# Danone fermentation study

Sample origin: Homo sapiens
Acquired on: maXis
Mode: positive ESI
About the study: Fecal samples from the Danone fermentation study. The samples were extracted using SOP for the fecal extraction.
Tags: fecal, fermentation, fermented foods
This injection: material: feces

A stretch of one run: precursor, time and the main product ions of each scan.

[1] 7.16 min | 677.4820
89.0548; 0.01
139.0727; 0.01
337.1046; 0.19
338.1045; 0.04
365.1356; 0.41
366.1374; 0.06
367.1411; 0.01
571.8236; 0.01
660.7523; 0.01
674.5203; 0.01
675.3787; 0.02
675.4440; 0.02
675.5178; 0.02
677.4807; 1.00

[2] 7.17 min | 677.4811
337.1053; 0.29
338.1035; 0.07
365.1352; 0.56
366.1387; 0.15
674.4918; 0.03
675.4361; 0.02
675.4847; 0.02
677.4829; 1.00

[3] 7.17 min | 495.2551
89.0572; 0.05
133.0875; 0.06
135.1186; 0.05
139.0731; 0.03
159.0918; 0.03
165.1649; 0.03
187.0732; 0.03
193.0758; 0.03
361.2675; 0.04
363.1747; 0.04
363.3984; 0.04
367.2901; 0.03
439.1905; 0.12
457.3207; 0.04
459.3034; 0.03
463.2874; 0.03
475.2971; 0.05
476.3460; 0.03
477.3014; 0.04
479.3974; 0.05
480.3684; 0.03
492.2832; 0.03
492.3238; 0.03
492.9898; 0.03
493.2429; 0.03
493.3309; 1.00
493.5499; 0.04
495.2509; 0.41

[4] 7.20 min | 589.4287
411.2888; 0.02
411.3634; 0.54
412.3659; 0.14
429.3754; 0.04
587.3874; 0.02
589.4298; 1.00

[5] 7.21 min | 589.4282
93.0696; 0.02
175.0716; 0.02
195.0110; 0.02
393.3548; 0.03
411.3618; 0.52
411.8380; 0.02
412.3667; 0.13
429.3712; 0.03
555.4489; 0.02
571.4147; 0.02
586.3981; 0.02
586.4528; 0.03
587.4199; 0.03
589.4291; 1.00

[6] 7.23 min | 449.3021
113.1332; 0.02
123.0796; 0.03
124.0977; 0.03
128.0630; 0.03
133.0984; 0.03
135.1171; 0.02
143.0798; 0.05
155.0673; 0.02
161.1351; 0.04
171.1208; 0.04
173.0984; 0.02
204.0476; 0.02
207.2108; 0.02
277.2539; 0.02
285.2929; 0.02
307.2076; 0.04
315.2364; 0.02
327.2972; 0.03
344.2620; 0.03
389.3544; 0.03
400.3269; 0.04
404.3256; 0.02
412.3620; 0.06
417.3417; 0.04
419.3654; 0.03
421.3356; 0.03
429.3292; 0.04
429.3710; 0.03
433.3346; 0.04
435.3198; 0.02
445.0495; 0.02
445.7139; 0.02
446.3740; 0.04
447.2963; 0.13
447.3568; 0.08
449.3056; 1.00

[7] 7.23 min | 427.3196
81.0699; 0.35
96.0885; 0.31
101.0579; 0.52
110.1063; 0.34
123.1155; 0.58
145.0980; 0.31
147.1135; 0.71
151.1468; 0.63
154.0714; 0.29
157.1018; 0.49
167.0645; 0.33
173.1317; 0.77
175.1428; 0.42
177.1305; 0.33
178.1323; 0.34
186.0972; 0.35
186.1428; 0.30
187.1061; 0.55
189.0190; 0.44
189.1612; 0.34
211.1464; 0.33
221.2217; 0.60
223.0620; 0.43
258.2306; 0.35
271.2138; 0.41
300.2213; 0.37
305.2292; 0.49
315.7184; 0.41
340.2725; 0.35
369.2219; 0.40
381.3213; 0.85
382.3167; 0.40
409.3198; 0.80
409.3538; 0.79
411.3651; 1.00
425.3291; 0.79

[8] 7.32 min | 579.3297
134.9843; 0.05
145.0045; 0.13
152.9943; 0.10
162.9796; 0.10
170.9825; 0.06
180.9893; 0.48
181.9931; 0.04
188.9957; 0.11
191.0092; 0.06
199.0017; 0.07
207.0060; 0.08
216.9894; 0.18
219.0050; 0.05
234.9995; 0.49
236.0075; 0.03
237.0564; 0.11
244.9842; 0.19
262.9944; 1.00
263.9973; 0.13
275.0674; 0.04
281.0050; 0.04
293.1154; 0.04
319.0602; 0.13
337.0727; 0.03
349.1791; 0.05
375.1234; 0.07
393.1295; 0.04
449.1949; 0.43
450.1965; 0.13
505.2560; 0.32
506.2562; 0.06
523.2674; 0.14
524.2758; 0.04
576.4034; 0.04
579.3321; 0.55

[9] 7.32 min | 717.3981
337.1054; 1.00
338.1066; 0.22
339.1081; 0.03
403.2813; 0.12
404.2814; 0.03
715.4804; 0.03

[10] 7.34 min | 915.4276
259.0373; 0.06
315.0982; 0.06
499.2442; 0.04
527.2375; 0.03
545.2519; 0.04
601.3113; 1.00
602.3146; 0.28
603.3166; 0.06

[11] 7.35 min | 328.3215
81.0653; 0.08
94.0718; 0.07
107.0889; 0.15
109.1009; 0.06
111.1186; 0.06
139.1521; 0.07
149.0559; 0.20
173.1100; 0.08
187.1077; 0.07
199.0207; 0.06
211.2012; 0.07
212.8720; 0.06
220.9940; 0.08
223.0666; 0.06
240.0517; 0.07
252.2325; 0.07
255.1269; 0.10
268.2165; 0.09
270.2515; 0.13
275.2075; 0.11
286.9902; 0.09
292.2703; 0.09
310.3142; 0.20
311.2962; 0.12
312.2961; 0.19
326.1559; 0.10
326.1987; 0.18
326.2736; 0.14
326.3646; 0.07
328.3239; 1.00

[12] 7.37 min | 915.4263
259.0385; 0.04
315.0953; 0.13
499.2462; 0.04
545.2567; 0.03
601.3113; 1.00
602.3163; 0.30
603.3203; 0.07
911.6179; 0.03

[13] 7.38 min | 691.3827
115.0767; 0.05
118.0866; 0.04
135.0792; 0.09
145.0625; 0.05
152.1072; 0.11
176.1142; 0.05
189.1081; 0.05
209.1049; 0.04
245.1358; 0.04
251.0752; 0.04
251.1810; 0.05
266.2874; 0.05
269.1965; 0.06
315.2621; 0.07
323.1635; 0.05
336.0889; 0.05
337.1038; 1.00
338.1111; 0.19
365.1135; 0.06
365.3351; 0.05
375.2832; 0.05
377.2596; 0.08
385.2950; 0.04
397.2572; 0.04
427.3671; 0.04
452.3751; 0.05
472.3712; 0.05
473.3612; 0.04
507.4122; 0.04
576.4720; 0.05
623.1273; 0.05
659.4076; 0.07
671.5010; 0.05
687.4417; 0.04
689.4147; 0.06
689.4626; 0.13

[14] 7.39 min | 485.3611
94.0678; 0.05
95.0848; 0.05
120.0800; 0.05
123.0764; 0.05
137.0641; 0.08
137.1364; 0.05
141.1252; 0.11
147.0764; 0.05
151.0733; 0.05
156.0966; 0.11
170.9480; 0.05
183.0677; 0.05
189.1391; 0.05
191.1777; 0.06
200.0734; 0.08
231.1330; 0.08
231.1616; 0.06
239.1769; 0.06
270.9370; 0.06
284.1956; 0.07
338.3241; 0.05
359.2863; 0.05
364.2697; 0.05
399.2784; 0.07
417.2967; 0.05
441.3385; 0.06
442.2555; 0.09
443.3207; 0.09
445.3296; 0.08
448.3178; 0.05
466.3874; 0.09
469.3469; 0.05
482.3232; 0.05
483.3457; 0.16
483.5723; 0.08
485.3647; 1.00

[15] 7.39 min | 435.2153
107.0857; 0.07
120.9776; 0.07
122.0749; 0.04
125.1001; 0.07
137.1304; 0.06
160.9531; 0.08
163.0751; 0.06
177.1082; 0.05
179.1043; 0.06
187.1072; 0.05
194.1283; 0.03
219.1462; 0.06
237.1533; 0.04
261.1985; 0.05
272.2505; 0.07
275.2393; 0.04
277.2455; 0.05
283.2058; 0.09
341.2867; 0.04
360.1840; 0.04
377.2965; 0.04
379.3403; 0.04
385.3517; 0.03
387.1883; 0.07
396.3413; 0.08
399.3217; 0.04
416.3479; 0.04
417.3474; 0.09
419.3381; 0.06
432.3755; 0.04
433.2542; 0.04
433.2917; 0.03
433.3452; 0.04
435.2143; 1.00

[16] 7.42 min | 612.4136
99.0816; 0.05
100.0832; 0.03
117.0917; 0.10
139.1100; 0.04
140.9861; 0.03
155.1033; 0.03
161.9872; 0.03
162.9736; 0.03
191.1397; 0.04
203.0529; 0.03
251.1931; 0.03
259.0341; 0.06
281.2138; 0.04
295.2328; 0.05
302.2103; 0.04
311.1679; 0.04
315.0883; 0.07
317.1749; 0.03
331.2332; 0.03
337.1276; 0.04
365.1387; 0.05
373.2707; 0.03
389.2690; 0.07
425.3657; 0.05
447.3783; 0.03
505.3549; 0.04
591.4749; 0.05
595.3300; 0.05
601.4389; 0.08
609.3542; 0.04
609.4149; 0.08
609.4747; 0.06
609.7183; 0.03
609.9468; 0.04
610.4266; 0.05
612.4161; 1.00

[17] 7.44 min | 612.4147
81.0211; 0.03
107.0860; 0.03
117.0901; 0.06
137.0946; 0.04
157.0836; 0.03
169.1196; 0.03
175.1260; 0.04
179.0668; 0.04
187.1245; 0.03
215.1465; 0.08
216.1356; 0.03
225.1646; 0.03
243.0523; 0.03
244.1684; 0.05
259.1353; 0.05
261.1636; 0.04
269.1397; 0.04
280.1631; 0.03
300.2784; 0.03
301.9318; 0.03
313.1954; 0.04
317.1883; 0.04
331.0865; 0.03
337.1028; 0.03
351.1453; 0.03
371.2499; 0.03
430.3765; 0.03
577.4964; 0.03
609.3428; 0.05
609.4114; 0.15
609.4592; 0.05
609.9421; 0.03
610.3576; 0.04
610.4210; 0.04
610.4833; 0.03
612.4131; 1.00

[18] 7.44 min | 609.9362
109.1017; 0.46
117.0908; 0.78
123.0842; 0.36
142.0989; 0.46
151.0584; 0.32
153.1295; 0.37
161.0783; 0.33
169.0491; 0.30
173.1149; 0.30
175.1254; 0.36
186.1236; 0.61
199.1119; 0.34
215.1377; 0.94
267.2510; 0.36
273.1848; 0.63
277.1056; 0.30
291.1161; 0.29
294.1386; 0.28
307.1350; 0.35
323.2581; 0.43
391.2417; 0.52
411.3715; 0.62
433.2643; 0.36
447.2899; 0.39
557.4601; 0.33
570.4780; 0.34
601.4119; 0.72
605.0807; 0.46
607.4094; 1.00
608.3349; 0.32

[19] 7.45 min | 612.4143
81.0315; 0.05
117.0908; 0.04
123.1143; 0.03
135.1187; 0.04
173.1143; 0.04
181.0167; 0.04
182.9636; 0.03
186.1262; 0.05
189.1781; 0.04
197.1121; 0.07
213.0195; 0.04
215.1418; 0.09
230.8202; 0.03
233.1723; 0.04
247.1704; 0.03
252.2083; 0.04
259.0382; 0.05
283.0694; 0.05
317.1787; 0.04
323.1932; 0.04
329.1898; 0.03
349.1565; 0.05
393.3492; 0.04
427.2852; 0.04
521.2441; 0.04
560.4882; 0.04
595.3209; 0.08
597.4291; 0.04
601.9276; 0.04
609.3562; 0.05
609.4129; 0.10
609.4390; 0.09
610.4429; 0.09
612.4172; 1.00

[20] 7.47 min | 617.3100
81.0324; 0.04
163.1102; 0.06
175.0999; 0.04
179.0658; 0.09
195.0675; 0.08
215.1768; 0.04
226.0674; 0.05
232.9134; 0.04
269.1370; 0.12
275.0209; 0.04
308.0375; 0.05
315.0980; 0.10
316.0906; 0.04
317.1741; 0.04
322.1565; 0.05
331.0917; 0.12
337.0715; 0.04
351.1423; 0.04
365.1320; 0.04
389.1587; 0.04
395.2283; 0.04
425.3704; 0.04
430.3759; 0.04
482.0641; 0.04
505.1965; 0.05
573.3595; 0.05
575.4200; 0.04
579.4434; 0.05
605.0078; 0.05
613.9140; 0.08
614.3832; 0.08
614.4359; 0.22
615.4235; 0.19
615.4533; 0.18
615.5822; 0.04
617.3068; 1.00

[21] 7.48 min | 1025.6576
87.0421; 0.06
176.1350; 0.05
177.1118; 0.04
191.1035; 0.04
261.1776; 0.05
312.2952; 0.05
315.2329; 0.04
365.1352; 0.07
424.2013; 0.04
451.9218; 0.05
477.1948; 0.05
560.3050; 0.04
561.4126; 0.05
591.4136; 0.04
603.3022; 0.04
617.2939; 0.04
645.4009; 0.04
707.3951; 0.04
751.4652; 0.04
751.5125; 0.04
822.7502; 0.04
822.9788; 0.06
841.3830; 0.06
873.3613; 0.04
921.6208; 0.04
927.3950; 0.04
933.6517; 0.04
938.3809; 0.04
980.6559; 0.05
1011.6564; 0.04
1021.7037; 0.14
1022.5950; 0.05
1022.7046; 0.04
1022.7621; 0.04
1023.7090; 0.04
1025.6605; 1.00

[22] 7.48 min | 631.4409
85.0996; 0.03
101.0681; 0.05
113.1353; 0.04
121.1010; 0.03
140.1492; 0.03
148.0839; 0.03
193.1593; 0.03
202.0951; 0.03
205.1219; 0.03
249.1078; 0.03
257.2147; 0.03
265.1937; 0.03
283.2610; 0.03
284.2654; 0.03
317.2151; 0.08
335.1453; 0.03
363.1636; 0.03
375.1996; 0.03
396.1425; 0.03
411.3627; 0.03
413.2591; 0.03
415.2472; 0.03
424.4032; 0.04
440.3695; 0.03
445.3857; 0.03
513.7733; 0.03
525.3085; 0.03
578.4562; 0.03
595.4077; 0.03
596.4081; 0.03
628.3870; 0.03
628.4485; 0.03
628.5211; 0.04
629.3124; 0.05
629.4581; 0.20
631.4394; 1.00

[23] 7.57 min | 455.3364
93.8818; 0.02
97.0646; 0.02
107.0838; 0.03
109.1023; 0.03
121.1036; 0.03
127.0421; 0.02
142.9542; 0.02
149.1304; 0.02
157.0751; 0.02
169.0968; 0.02
181.1295; 0.02
187.1489; 0.03
188.1192; 0.03
197.1249; 0.02
201.1291; 0.03
207.1714; 0.02
219.1273; 0.02
233.1609; 0.05
257.2275; 0.04
258.2238; 0.03
311.1591; 0.03
311.6995; 0.06
313.2759; 0.02
314.1736; 0.02
339.3067; 0.02
395.3325; 0.02
396.3260; 0.02
419.3366; 0.03
435.3199; 0.04
437.3443; 0.16
439.3506; 0.04
453.1888; 0.02
453.2706; 0.03
453.3283; 0.08
453.3623; 0.07
455.3377; 1.00

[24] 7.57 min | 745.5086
85.0282; 0.03
117.0892; 0.03
123.1120; 0.03
162.0881; 0.03
246.2365; 0.03
247.1414; 0.04
271.1169; 0.03
275.1445; 0.03
295.2168; 0.03
309.2795; 0.05
310.2741; 0.04
315.2932; 0.03
337.1072; 0.05
365.1307; 0.07
381.3305; 0.03
382.9210; 0.03
409.3574; 0.03
411.3629; 0.04
415.2079; 0.03
419.3188; 0.03
429.2284; 0.03
433.3227; 0.03
499.6919; 0.03
560.3766; 0.03
568.4647; 0.04
598.3766; 0.03
617.3970; 0.05
703.4798; 0.04
741.4689; 0.03
742.4173; 0.03
742.4683; 0.03
742.8497; 0.05
743.3414; 0.03
743.4576; 0.05
743.5042; 0.04
745.5130; 1.00

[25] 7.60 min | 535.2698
146.0344; 0.03
159.1109; 0.03
282.2723; 0.04
355.0911; 0.03
391.1934; 0.03
403.2040; 0.03
405.2061; 0.06
406.2143; 0.03
417.2099; 0.03
419.1828; 0.03
419.2213; 0.12
420.2289; 0.03
433.2073; 0.04
433.2408; 0.04
434.2449; 0.06
435.2131; 0.03
435.2550; 0.07
447.1726; 0.04
447.2163; 0.10
448.2117; 0.04
448.2602; 0.03
492.2548; 0.03
492.3220; 0.03
493.3044; 0.03
493.3326; 0.05
494.3282; 0.04
495.3533; 0.05
501.3918; 0.03
507.2436; 0.04
507.2754; 0.04
508.2809; 0.06
528.8773; 0.03
532.3640; 0.03
533.2543; 0.03
533.3745; 0.10
535.2711; 1.00

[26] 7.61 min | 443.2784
83.0884; 0.11
109.0996; 0.10
111.1155; 0.11
119.0835; 0.10
121.1018; 0.08
133.1028; 0.17
135.1216; 0.07
137.1309; 0.13
145.0951; 0.08
163.1456; 0.07
190.1750; 0.07
191.1071; 0.09
201.1345; 0.06
215.1432; 0.11
217.1819; 0.07
233.0645; 0.07
252.0323; 0.08
257.2274; 0.06
265.1781; 0.06
269.2232; 0.07
273.2176; 0.08
281.2443; 0.10
287.2006; 0.08
297.2622; 0.09
309.2557; 0.06
325.2545; 0.10
366.3085; 0.07
379.3305; 0.09
395.3377; 0.10
409.3531; 0.09
425.3788; 0.09
427.3555; 0.40
440.3557; 0.08
441.3207; 0.40
441.3796; 0.14
443.2765; 1.00

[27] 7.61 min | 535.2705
85.1042; 0.06
126.0893; 0.05
151.1158; 0.06
156.0752; 0.04
199.1303; 0.05
223.0930; 0.05
229.0860; 0.05
256.2645; 0.04
281.2989; 0.08
282.2805; 0.06
303.1773; 0.06
307.1005; 0.05
336.2214; 0.04
337.0672; 0.05
341.1931; 0.05
355.0698; 0.05
391.7181; 0.05
404.1989; 0.07
406.3393; 0.04
419.2303; 0.09
431.8170; 0.06
433.2058; 0.05
435.2506; 0.08
436.2363; 0.05
447.2130; 0.06
448.2542; 0.07
495.3504; 0.09
507.2887; 0.11
512.3414; 0.04
515.4685; 0.05
529.8562; 0.05
532.3752; 0.11
533.0020; 0.04
533.3831; 0.23
533.4269; 0.06
535.2673; 1.00

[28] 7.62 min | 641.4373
81.0325; 0.04
117.0911; 0.07
128.1163; 0.03
177.0201; 0.03
186.1227; 0.03
197.0751; 0.03
215.1440; 0.06
244.1749; 0.05
264.2705; 0.02
265.1984; 0.03
273.1865; 0.05
286.3078; 0.03
295.2298; 0.02
302.1988; 0.03
305.1643; 0.03
307.1532; 0.04
315.2945; 0.02
319.2563; 0.03
325.1974; 0.09
326.2029; 0.03
332.7352; 0.02
337.1090; 0.10
374.2273; 0.02
446.2365; 0.02
469.1046; 0.02
505.7519; 0.03
521.3622; 0.02
585.4814; 0.02
616.2554; 0.02
621.4074; 0.03
630.4239; 0.02
630.9521; 0.03
638.4344; 0.05
638.9465; 0.08
639.4354; 0.08
641.4364; 1.00

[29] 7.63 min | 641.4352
117.0900; 0.07
143.0955; 0.03
145.1058; 0.03
163.0816; 0.02
175.1393; 0.04
186.1236; 0.04
189.1112; 0.02
209.1369; 0.03
215.1480; 0.06
244.1632; 0.07
249.1856; 0.04
273.1509; 0.02
273.1755; 0.03
302.2099; 0.03
325.1983; 0.06
331.2224; 0.03
337.0955; 0.04
371.2466; 0.03
389.2492; 0.04
411.2982; 0.02
422.3306; 0.02
424.8159; 0.02
563.3984; 0.03
589.9954; 0.03
620.3901; 0.03
621.4041; 0.05
630.4265; 0.04
637.4677; 0.03
638.3416; 0.03
638.4065; 0.03
638.5294; 0.03
638.7650; 0.02
638.9628; 0.06
639.4280; 0.04
639.4602; 0.06
641.4347; 1.00

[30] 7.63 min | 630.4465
81.0318; 0.46
81.0714; 0.10
115.0767; 0.18
117.0903; 0.86
141.0876; 0.16
157.1004; 0.22
175.1094; 0.13
175.1315; 0.68
176.1406; 0.12
181.0926; 0.08
185.1245; 0.15
186.1254; 1.00
215.1442; 0.67
233.1751; 0.17
234.1767; 0.11
244.1669; 0.36
246.2236; 0.09
262.2047; 0.21
264.1763; 0.08
273.1781; 0.15
277.2163; 0.11
291.2225; 0.12
299.2595; 0.11
309.2876; 0.09
328.2665; 0.08
331.2266; 0.13
333.2000; 0.11
389.2518; 0.20
429.2920; 0.12
487.3843; 0.09
609.4344; 0.13
627.4094; 0.20
627.4391; 0.21
628.4061; 0.11
628.4357; 0.14
630.4427; 0.16

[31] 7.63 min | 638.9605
117.0901; 1.00
136.1068; 0.17
140.9609; 0.29
155.0666; 0.17
171.1208; 0.15
175.1351; 0.32
186.1270; 0.19
203.1083; 0.15
215.1070; 0.15
215.1504; 0.31
233.1767; 0.29
241.2062; 0.15
242.2780; 0.18
244.1698; 0.17
254.1312; 0.15
255.2341; 0.23
283.2690; 0.20
291.2169; 0.32
302.2042; 0.26
309.2805; 0.27
325.2002; 0.16
326.2056; 0.16
331.2381; 0.18
337.1070; 0.39
389.2444; 0.22
405.2066; 0.17
630.4403; 0.20
630.9526; 0.22
631.2277; 0.15
635.4329; 0.24
635.4809; 0.44
636.4301; 0.42
636.4774; 0.18
637.3740; 0.52
637.4495; 0.51
638.9591; 0.76

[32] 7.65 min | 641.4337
117.0904; 0.05
119.0886; 0.06
133.0861; 0.05
142.9548; 0.04
153.0880; 0.03
175.1352; 0.06
186.1245; 0.05
189.1609; 0.05
215.1450; 0.08
244.1652; 0.04
255.2352; 0.04
305.1578; 0.05
337.0990; 0.04
338.1127; 0.03
371.2404; 0.04
375.2428; 0.03
389.2435; 0.04
390.2477; 0.04
397.3085; 0.05
403.2302; 0.04
423.3607; 0.04
447.2798; 0.04
603.4210; 0.03
625.3978; 0.04
630.9508; 0.09
638.4158; 0.05
638.5140; 0.05
639.4335; 0.11
639.4579; 0.11
639.6163; 0.04
641.4371; 1.00

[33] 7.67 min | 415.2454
97.0641; 0.05
109.1056; 0.06
111.0793; 0.04
122.1044; 0.06
125.0619; 0.07
126.8389; 0.05
135.0425; 0.04
137.1292; 0.06
143.0848; 0.07
145.1020; 0.05
149.0543; 0.07
157.0130; 0.07
160.1233; 0.05
176.1091; 0.05
178.0753; 0.06
181.1643; 0.04
189.1084; 0.07
226.1686; 0.04
243.1354; 0.05
264.0381; 0.06
299.2216; 0.04
299.2719; 0.05
309.2826; 0.10
319.1836; 0.06
353.3301; 0.07
387.2031; 0.07
397.3481; 0.04
399.3257; 0.14
400.3943; 0.04
411.3572; 0.05
413.1482; 0.06
413.2232; 0.05
413.2972; 0.10
413.3421; 0.05
413.3815; 0.06
415.2463; 1.00

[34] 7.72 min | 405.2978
107.0899; 0.06
120.9660; 0.05
133.1050; 0.08
139.0751; 0.04
161.1300; 0.05
185.0798; 0.06
260.2477; 0.06
289.1179; 0.06
303.2309; 0.05
309.1798; 0.05
330.2269; 0.09
340.1696; 0.04
342.2632; 0.06
355.2377; 0.08
357.2379; 0.06
360.3252; 0.07
361.3513; 0.04
365.1709; 0.06
379.3041; 0.05
386.3013; 0.05
387.3335; 0.04
403.2800; 0.12
403.3224; 0.16
405.2992; 1.00

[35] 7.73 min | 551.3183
87.0440; 0.04
133.0890; 0.02
142.9499; 0.04
157.1216; 0.03
195.1239; 0.02
209.1045; 0.02
217.1040; 0.03
218.0266; 0.02
223.1647; 0.02
247.0472; 0.02
248.2132; 0.02
250.1809; 0.02
253.1776; 0.03
258.1617; 0.02
261.1980; 0.03
291.1567; 0.02
299.1299; 0.03
313.2716; 0.02
333.2839; 0.03
371.1013; 0.02
380.3257; 0.02
449.2573; 0.06
451.2611; 0.06
453.4110; 0.02
459.3013; 0.04
477.2566; 0.07
478.2436; 0.02
495.2587; 0.06
496.2547; 0.03
531.2958; 0.03
535.3207; 0.02
544.3298; 0.03
549.3313; 0.09
549.3887; 0.16
549.4627; 0.03
551.3179; 1.00

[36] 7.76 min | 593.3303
93.0695; 0.04
101.0688; 0.03
105.0574; 0.04
121.0633; 0.06
122.0293; 0.04
123.1178; 0.05
133.0976; 0.06
151.1462; 0.04
179.0846; 0.04
193.0872; 0.04
193.1896; 0.04
236.1141; 0.04
246.0702; 0.04
247.0918; 0.04
333.1969; 0.08
337.0979; 0.07
378.2650; 0.04
387.3747; 0.05
388.3348; 0.05
389.3588; 0.04
391.2113; 0.05
405.3523; 0.04
411.3625; 0.06
413.3798; 0.05
437.3353; 0.05
464.1924; 0.05
537.2628; 0.11
573.8785; 0.04
576.4713; 0.07
590.3989; 0.06
590.4514; 0.07
591.2609; 0.06
591.3275; 0.21
591.3922; 0.07
591.4284; 0.12
593.3291; 1.00

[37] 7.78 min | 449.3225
80.9465; 0.03
95.0841; 0.03
101.0585; 0.04
109.0932; 0.03
117.0879; 0.05
123.9770; 0.05
127.1151; 0.06
131.0858; 0.04
133.1043; 0.03
134.0683; 0.03
137.0920; 0.03
143.0669; 0.04
149.0923; 0.03
159.1197; 0.03
171.1205; 0.03
187.1461; 0.05
205.1913; 0.03
221.1515; 0.03
222.7440; 0.03
235.1044; 0.03
283.2409; 0.04
287.2128; 0.04
288.2032; 0.03
308.3195; 0.03
367.3557; 0.03
389.3280; 0.04
395.3231; 0.03
400.3181; 0.03
413.3365; 0.10
429.1547; 0.03
429.3242; 0.07
430.3057; 0.03
434.3574; 0.03
447.2973; 0.07
447.3444; 0.13
449.3233; 1.00

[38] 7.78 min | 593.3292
81.0309; 0.07
89.0582; 0.08
95.0862; 0.08
109.0996; 0.11
119.0869; 0.06
125.0975; 0.06
127.0772; 0.07
137.1003; 0.08
153.0829; 0.06
173.1362; 0.07
199.1341; 0.09
211.1488; 0.06
213.1676; 0.06
227.0719; 0.07
245.2336; 0.07
295.2538; 0.08
310.3013; 0.17
311.3134; 0.06
334.9790; 0.06
419.3445; 0.08
463.2001; 0.07
537.2767; 0.09
537.3072; 0.06
538.2657; 0.06
540.2448; 0.06
549.3484; 0.07
572.4534; 0.06
575.4698; 0.07
576.4651; 0.07
577.4910; 0.09
590.4277; 0.13
591.3359; 0.60
591.4060; 0.34
591.4677; 0.09
591.6034; 0.07
593.3291; 1.00

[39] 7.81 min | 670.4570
99.0792; 0.03
117.0896; 0.05
157.0997; 0.04
157.1263; 0.03
161.1331; 0.03
175.1286; 0.05
176.1358; 0.03
179.1140; 0.03
186.1256; 0.04
196.1379; 0.03
213.1142; 0.03
215.1347; 0.05
302.2077; 0.04
312.2899; 0.04
337.1030; 0.03
365.1109; 0.03
535.9625; 0.03
538.8012; 0.03
561.3676; 0.03
635.4539; 0.03
649.4601; 0.04
651.5183; 0.03
652.4595; 0.03
659.4764; 0.04
662.1218; 0.02
666.4772; 0.03
667.3875; 0.05
667.4644; 0.09
667.5212; 0.07
667.8903; 0.04
667.9716; 0.11
668.4096; 0.04
668.4599; 0.06
668.5099; 0.06
668.6321; 0.03
670.4585; 1.00

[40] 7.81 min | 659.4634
81.0312; 0.23
99.0774; 0.12
101.0963; 0.44
117.0902; 1.00
133.0884; 0.12
157.1210; 0.17
175.1306; 0.93
186.1232; 0.44
215.1488; 0.28
233.1739; 0.50
244.1687; 0.21
255.1573; 0.14
270.7019; 0.12
273.1906; 0.16
287.1501; 0.13
291.2155; 0.27
302.2072; 0.19
320.2407; 0.13
328.1331; 0.14
371.1270; 0.14
447.2791; 0.12
447.3064; 0.15
505.3471; 0.14
517.1287; 0.11
621.4210; 0.17
639.4877; 0.15
652.7846; 0.13
655.4609; 0.12
656.4214; 0.15
656.5333; 0.43
657.2908; 0.13
657.3514; 0.13
657.4761; 0.54
